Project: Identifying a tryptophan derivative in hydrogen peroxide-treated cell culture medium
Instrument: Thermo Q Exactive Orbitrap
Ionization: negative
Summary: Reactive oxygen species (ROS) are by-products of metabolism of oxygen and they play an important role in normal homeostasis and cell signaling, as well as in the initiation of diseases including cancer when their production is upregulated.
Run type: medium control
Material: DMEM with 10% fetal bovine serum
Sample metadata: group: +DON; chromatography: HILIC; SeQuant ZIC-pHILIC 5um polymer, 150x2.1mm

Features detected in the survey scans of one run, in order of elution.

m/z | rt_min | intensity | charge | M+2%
651.345 | 24.61 | 7.5e4 | - | -
825.229 | 24.64 | 2.4e5 | - | -
357.908 | 24.64 | 2.3e5 | - | -
798.800 | 24.64 | 2.2e5 | - | -
368.397 | 24.64 | 2.2e5 | 2 | -
418.905 | 24.64 | 2.2e5 | - | -
186.972 | 24.64 | 2.2e5 | - | -
820.782 | 24.64 | 2.0e5 | - | -
368.012 | 24.64 | 1.9e5 | - | -
166.995 | 24.64 | 1.8e5 | - | -
692.835 | 24.64 | 1.7e5 | - | -
452.380 | 24.64 | 1.6e5 | 2 | -
845.226 | 24.64 | 1.5e5 | - | -
666.156 | 24.64 | 1.4e5 | - | -
745.818 | 24.64 | 1.4e5 | - | -
69.786 | 24.64 | 1.3e5 | - | -
739.430 | 24.64 | 1.3e5 | 3 | -
269.003 | 24.64 | 1.2e5 | - | -
364.880 | 24.64 | 1.2e5 | - | -
168.972 | 24.64 | 1.2e5 | - | -
185.013 | 24.64 | 1.1e5 | - | -
710.120 | 24.64 | 1.0e5 | - | -
143.006 | 24.64 | 8.7e4 | - | -
79.939 | 24.64 | 8.6e4 | - | -
778.792 | 24.64 | 7.9e4 | - | -
108.658 | 24.64 | 7.8e4 | - | -
754.753 | 24.64 | 7.7e4 | - | -
79.607 | 24.64 | 6.9e4 | - | -
77.329 | 24.64 | 6.3e4 | - | -
811.764 | 24.68 | 2.3e5 | - | -
792.244 | 24.68 | 2.1e5 | - | -
229.121 | 24.68 | 2.0e5 | - | -
82.974 | 24.68 | 1.7e5 | - | -
905.071 | 24.68 | 1.5e5 | - | -
349.390 | 24.68 | 1.4e5 | - | -
311.897 | 24.68 | 1.3e5 | - | -
353.548 | 24.68 | 1.2e5 | - | -
228.742 | 24.68 | 1.2e5 | - | -
331.894 | 24.68 | 1.0e5 | - | -
124.053 | 24.68 | 9.4e4 | - | -
442.891 | 24.68 | 9.3e4 | - | -
348.000 | 24.68 | 9.0e4 | - | -
320.903 | 24.68 | 8.9e4 | - | -
696.783 | 24.71 | 1.9e5 | - | -
473.847 | 24.71 | 1.5e5 | - | -
410.388 | 24.71 | 1.5e5 | - | -
368.008 | 24.71 | 1.4e5 | - | -
622.318 | 24.71 | 1.2e5 | - | -
163.034 | 24.71 | 6.2e4 | - | -
207.953 | 24.75 | 1.6e5 | - | -
162.845 | 24.75 | 1.5e5 | - | -
131.310 | 24.75 | 6.5e4 | - | -
69.837 | 24.75 | 6.4e4 | - | -
122.942 | 24.78 | 2.2e5 | - | -
166.917 | 24.78 | 1.8e5 | - | -
184.922 | 24.78 | 1.1e5 | - | -
417.856 | 24.78 | 1.1e5 | - | -
379.874 | 24.78 | 8.3e4 | - | -
69.786 | 24.78 | 7.4e4 | - | -
94.963 | 24.78 | 6.6e4 | - | -
394.851 | 24.81 | 1.1e5 | - | -
81.014 | 24.81 | 1.0e5 | - | -
450.842 | 24.81 | 9.3e4 | - | -
81.151 | 24.81 | 4.4e4 | - | -
397.860 | 24.84 | 1.3e5 | - | -
384.876 | 24.84 | 1.0e5 | - | -
409.867 | 24.84 | 9.3e4 | - | -
905.061 | 24.84 | 7.6e4 | - | -
122.942 | 24.86 | 1.8e5 | - | -
346.888 | 24.86 | 1.3e5 | - | -
144.943 | 24.86 | 1.0e5 | - | -
250.920 | 24.86 | 9.4e4 | - | -
373.885 | 24.86 | 9.0e4 | - | -
185.013 | 24.86 | 8.9e4 | - | -
417.863 | 24.86 | 8.2e4 | - | -
347.770 | 24.86 | 8.0e4 | - | -
359.895 | 24.86 | 7.8e4 | - | -
101.060 | 24.86 | 5.4e4 | - | -
187.000 | 24.86 | 4.2e4 | - | -
330.871 | 24.88 | 4.6e4 | - | -
133.888 | 24.88 | 4.4e4 | - | -
286.890 | 24.88 | 2.5e4 | - | -
262.907 | 24.90 | 1.8e5 | - | -
212.958 | 24.90 | 1.0e5 | - | -
434.844 | 24.90 | 8.1e4 | - | -
375.870 | 24.90 | 3.4e4 | - | -
78.295 | 24.90 | 2.9e4 | - | -
224.906 | 24.92 | 8.5e4 | - | -
372.894 | 24.92 | 8.2e4 | - | -
318.922 | 24.92 | 7.9e4 | - | -
264.899 | 24.92 | 7.4e4 | - | -
339.899 | 24.92 | 5.8e4 | - | -
146.024 | 24.92 | 3.1e4 | - | -
146.985 | 24.94 | 1.3e5 | - | -
246.930 | 24.94 | 1.3e5 | - | -
258.909 | 24.94 | 8.7e4 | - | -
312.902 | 24.94 | 5.9e4 | - | -
278.930 | 24.94 | 4.8e4 | - | -
500.816 | 24.94 | 4.5e4 | - | -
436.835 | 24.94 | 3.4e4 | - | -
293.906 | 24.94 | 3.3e4 | - | -
182.955 | 24.94 | 3.0e4 | - | -
332.901 | 24.96 | 9.5e4 | - | -
224.915 | 24.96 | 4.8e4 | - | -
232.924 | 24.96 | 3.8e4 | - | -
288.887 | 24.96 | 3.5e4 | - | -
122.892 | 24.96 | 2.5e4 | - | -
200.957 | 24.98 | 2.0e5 | - | -
328.879 | 24.98 | 1.7e5 | - | -
266.929 | 24.98 | 1.2e5 | - | -
91.039 | 24.98 | 1.2e5 | - | -
106.040 | 24.98 | 1.0e5 | - | -
93.018 | 24.98 | 9.0e4 | - | -
196.935 | 24.98 | 6.6e4 | - | -
160.964 | 24.98 | 6.4e4 | - | -
94.996 | 24.98 | 4.6e4 | - | -
158.934 | 25.00 | 1.1e5 | - | -
292.908 | 25.00 | 6.9e4 | - | -
158.943 | 25.00 | 6.2e4 | - | -
286.922 | 25.00 | 4.3e4 | - | -
181.958 | 25.00 | 2.8e4 | - | -
91.039 | 25.04 | 1.5e5 | - | -
114.935 | 25.04 | 1.3e5 | - | -
732.095 | 25.04 | 3.3e4 | - | -
222.915 | 25.06 | 2.2e5 | - | -
180.957 | 25.06 | 1.7e5 | - | -
101.060 | 25.06 | 5.1e4 | - | -
101.040 | 25.06 | 3.2e4 | - | -
163.073 | 25.06 | 3.1e4 | - | -
118.941 | 25.11 | 1.6e5 | - | -
100.966 | 25.11 | 1.5e5 | - | -
140.965 | 25.11 | 1.1e5 | - | -
134.985 | 25.11 | 8.8e4 | - | -
178.975 | 25.11 | 5.3e4 | - | -
244.947 | 25.11 | 2.2e4 | - | -
93.018 | 25.13 | 7.2e4 | - | -
101.980 | 25.13 | 6.0e4 | - | -
122.942 | 25.13 | 3.3e4 | - | -
166.918 | 25.13 | 2.6e4 | - | -
94.963 | 25.15 | 4.0e4 | - | -
94.996 | 25.17 | 5.0e4 | - | -
154.946 | 25.17 | 3.2e4 | - | -
116.927 | 25.19 | 3.5e4 | - | -
107.035 | 25.19 | 2.2e4 | - | -
194.952 | 25.22 | 5.5e4 | - | -
146.965 | 25.24 | 1.4e5 | - | -
408.855 | 25.24 | 4.7e4 | - | -
355.873 | 25.24 | 4.3e4 | - | -
375.870 | 25.24 | 3.1e4 | - | -
456.835 | 25.26 | 2.6e4 | - | -
173.957 | 25.29 | 2.6e4 | - | -
310.878 | 25.31 | 1.3e5 | - | -
350.870 | 25.31 | 1.0e5 | - | -
416.842 | 25.31 | 1.0e5 | - | -
91.005 | 25.31 | 2.9e4 | - | -
244.906 | 25.33 | 2.5e5 | 1 | 6
172.957 | 25.33 | 2.5e5 | - | -
74.993 | 25.33 | 1.5e5 | - | -
432.816 | 25.33 | 5.1e4 | - | -
178.933 | 25.36 | 2.1e5 | - | -
366.844 | 25.36 | 5.1e4 | - | -
288.896 | 25.36 | 3.7e4 | - | -
326.852 | 25.38 | 9.3e4 | - | -
448.790 | 25.38 | 4.1e4 | - | -
304.870 | 25.40 | 5.2e4 | - | -
94.997 | 25.40 | 4.9e4 | - | -
382.819 | 25.40 | 3.6e4 | - | -
94.963 | 25.43 | 4.6e4 | - | -
262.878 | 25.43 | 2.9e4 | - | -
464.764 | 25.43 | 2.8e4 | - | -
260.880 | 25.45 | 1.9e5 | - | -
91.005 | 25.45 | 2.8e4 | - | -
116.981 | 25.48 | 8.8e4 | - | -
92.024 | 25.48 | 4.5e4 | - | -
216.931 | 25.48 | 2.8e4 | - | -
480.738 | 25.48 | 2.6e4 | - | -
94.962 | 25.50 | 4.7e4 | - | -
398.792 | 25.50 | 3.0e4 | - | -
96.983 | 25.50 | 2.4e4 | - | -
174.908 | 25.50 | 2.2e4 | - | -
342.826 | 25.53 | 9.1e4 | - | -
140.939 | 25.53 | 5.7e4 | - | -
244.932 | 25.53 | 3.5e4 | - | -
404.826 | 25.53 | 2.9e4 | - | -
161.956 | 25.53 | 2.4e4 | - | -
200.941 | 25.55 | 2.1e5 | - | -
116.935 | 25.55 | 1.4e5 | - | -
156.951 | 25.55 | 7.6e4 | - | -
160.911 | 25.55 | 5.4e4 | - | -
117.027 | 25.55 | 2.2e4 | - | -
161.944 | 25.60 | 2.3e4 | - | -
222.885 | 25.62 | 2.6e5 | - | -
116.936 | 25.62 | 1.3e5 | - | -
160.912 | 25.62 | 5.5e4 | - | -
190.882 | 25.62 | 5.5e4 | - | -
94.963 | 25.62 | 4.4e4 | - | -
139.945 | 25.62 | 4.2e4 | - | -
236.796 | 25.62 | 3.6e4 | - | -
95.968 | 25.62 | 3.3e4 | - | -
140.005 | 25.62 | 3.2e4 | - | -
242.895 | 25.62 | 2.8e4 | - | -
198.855 | 25.62 | 2.5e4 | - | -
270.849 | 25.62 | 2.4e4 | - | -
194.907 | 25.64 | 1.2e5 | - | -
322.842 | 25.64 | 5.6e4 | - | -
360.798 | 25.64 | 5.0e4 | - | -
150.946 | 25.64 | 3.1e4 | - | -
272.828 | 25.64 | 2.6e4 | - | -
177.931 | 25.66 | 2.0e5 | - | -
282.888 | 25.66 | 1.2e5 | - | -
420.800 | 25.66 | 1.2e5 | - | -
232.905 | 25.66 | 7.0e4 | - | -
160.985 | 25.66 | 6.0e4 | - | -
536.731 | 25.66 | 5.2e4 | - | -
92.024 | 25.66 | 4.8e4 | - | -
150.959 | 25.66 | 3.6e4 | - | -
458.756 | 25.66 | 3.6e4 | - | -
340.830 | 25.66 | 3.0e4 | - | -
258.884 | 25.66 | 2.7e4 | - | -
188.902 | 25.66 | 2.2e4 | - | -
636.688 | 25.66 | 2.2e4 | - | -
436.774 | 25.69 | 2.5e5 | 1 | 31
358.800 | 25.69 | 2.0e5 | - | -
216.915 | 25.69 | 1.9e5 | - | -
134.915 | 25.69 | 1.4e5 | - | -
91.039 | 25.69 | 1.3e5 | - | -
119.001 | 25.69 | 8.6e4 | - | -
210.881 | 25.69 | 7.7e4 | - | -
202.917 | 25.69 | 5.4e4 | - | -
382.844 | 25.69 | 5.2e4 | - | -
94.996 | 25.69 | 4.9e4 | - | -
117.954 | 25.69 | 4.9e4 | - | -
172.925 | 25.69 | 4.6e4 | - | -
498.775 | 25.69 | 3.7e4 | - | -
100.964 | 25.69 | 3.5e4 | - | -
91.037 | 25.69 | 3.1e4 | - | -
218.914 | 25.69 | 3.0e4 | - | -
158.936 | 25.69 | 2.4e4 | - | -
222.891 | 25.69 | 2.3e4 | - | -
398.818 | 25.71 | 1.9e5 | 1 | 27
294.826 | 25.71 | 1.4e5 | - | -
376.772 | 25.71 | 7.5e4 | - | -
360.862 | 25.71 | 6.5e4 | - | -
254.871 | 25.71 | 6.4e4 | - | -
240.857 | 25.71 | 6.3e4 | - | -
210.926 | 25.71 | 4.8e4 | - | -
520.757 | 25.71 | 3.3e4 | - | -
183.965 | 25.71 | 3.3e4 | - | -
340.814 | 25.71 | 3.3e4 | - | -
159.964 | 25.71 | 2.7e4 | - | -
97.983 | 25.73 | 2.3e5 | - | -
374.774 | 25.73 | 2.2e5 | - | -
116.935 | 25.73 | 1.6e5 | - | -
254.863 | 25.73 | 1.3e5 | - | -
430.740 | 25.73 | 4.3e4 | - | -
221.890 | 25.73 | 4.3e4 | - | -
474.730 | 25.73 | 3.9e4 | - | -
95.967 | 25.73 | 3.7e4 | - | -
496.713 | 25.73 | 3.5e4 | - | -
179.929 | 25.73 | 3.3e4 | - | -
294.851 | 25.73 | 3.3e4 | - | -
422.798 | 25.73 | 3.2e4 | - | -
198.853 | 25.73 | 3.1e4 | - | -
512.686 | 25.73 | 2.9e4 | - | -
276.895 | 25.73 | 2.9e4 | - | -
138.991 | 25.73 | 2.3e4 | - | -
72.957 | 25.73 | 2.2e4 | - | -
74.967 | 25.75 | 1.3e5 | - | -
238.885 | 25.75 | 5.7e4 | - | -
115.975 | 25.75 | 5.1e4 | - | -
414.766 | 25.75 | 4.5e4 | - | -
156.939 | 25.77 | 1.7e5 | - | -
91.039 | 25.77 | 1.2e5 | - | -
162.953 | 25.77 | 8.0e4 | - | -
194.949 | 25.77 | 6.9e4 | - | -
96.988 | 25.77 | 5.3e4 | - | -
236.928 | 25.77 | 3.1e4 | - | -
117.027 | 25.77 | 2.6e4 | - | -
174.914 | 25.79 | 2.3e4 | - | -
212.906 | 25.82 | 2.7e4 | - | -
203.834 | 25.82 | 2.6e4 | - | -
96.002 | 25.84 | 2.6e4 | - | -
91.039 | 25.90 | 1.3e5 | - | -
93.018 | 26.04 | 6.0e4 | - | -
98.966 | 26.09 | 4.0e4 | - | -
162.939 | 26.09 | 2.9e4 | - | -
118.008 | 26.11 | 6.8e4 | - | -
238.889 | 26.16 | 5.6e4 | - | -
326.852 | 26.20 | 3.9e4 | - | -
244.906 | 26.25 | 7.3e4 | - | -
278.882 | 26.27 | 2.6e4 | - | -
101.980 | 26.27 | 2.4e4 | - | -
93.018 | 26.34 | 6.3e4 | - | -
310.878 | 26.37 | 3.4e4 | - | -
98.966 | 26.41 | 4.4e4 | - | -
194.952 | 26.48 | 4.7e4 | - | -
98.966 | 26.58 | 3.9e4 | - | -
98.966 | 26.76 | 3.9e4 | - | -
98.966 | 26.85 | 4.3e4 | - | -
91.039 | 26.90 | 1.5e5 | - | -
93.018 | 27.04 | 6.6e4 | - | -
294.904 | 27.08 | 3.2e4 | - | -
93.018 | 27.13 | 6.3e4 | - | -
255.233 | 27.13 | 5.9e4 | 1 | -
92.024 | 27.13 | 4.6e4 | - | -
281.249 | 27.15 | 2.6e4 | - | -
146.965 | 27.24 | 1.8e5 | - | -
286.047 | 27.24 | 6.3e4 | 1 | -
174.954 | 27.24 | 4.1e4 | - | -
114.935 | 27.31 | 8.4e4 | - | -
98.966 | 27.33 | 3.9e4 | - | -
283.265 | 27.33 | 2.9e4 | - | -
93.018 | 27.38 | 6.7e4 | - | -
91.005 | 27.43 | 2.8e4 | - | -
118.008 | 27.45 | 6.6e4 | - | -
93.018 | 27.50 | 6.3e4 | - | -
98.966 | 27.50 | 4.0e4 | - | -
91.005 | 27.63 | 2.6e4 | - | -
114.935 | 27.68 | 8.1e4 | - | -
98.966 | 27.70 | 4.6e4 | - | -
93.018 | 27.73 | 6.8e4 | - | -
83.024 | 27.82 | 7.4e4 | - | -
93.018 | 28.10 | 6.1e4 | - | -
83.024 | 28.21 | 9.8e4 | - | -
98.966 | 28.31 | 3.8e4 | - | -
118.008 | 28.51 | 6.9e4 | - | -
93.018 | 28.51 | 6.4e4 | - | -
174.954 | 28.56 | 3.3e4 | - | -
114.935 | 28.58 | 6.6e4 | - | -
98.966 | 28.67 | 4.3e4 | - | -
91.037 | 28.74 | 2.6e4 | - | -
114.936 | 28.93 | 5.4e4 | - | -
94.997 | 29.09 | 4.1e4 | - | -
91.039 | 29.12 | 1.5e5 | - | -
114.936 | 29.18 | 5.4e4 | - | -
93.018 | 29.35 | 6.7e4 | - | -
91.039 | 29.39 | 1.6e5 | - | -
114.936 | 29.41 | 5.8e4 | - | -
114.936 | 29.65 | 5.6e4 | - | -
94.963 | 29.67 | 4.3e4 | - | -
93.018 | 29.69 | 7.1e4 | - | -
91.039 | 29.74 | 1.7e5 | - | -
93.018 | 29.92 | 6.8e4 | - | -
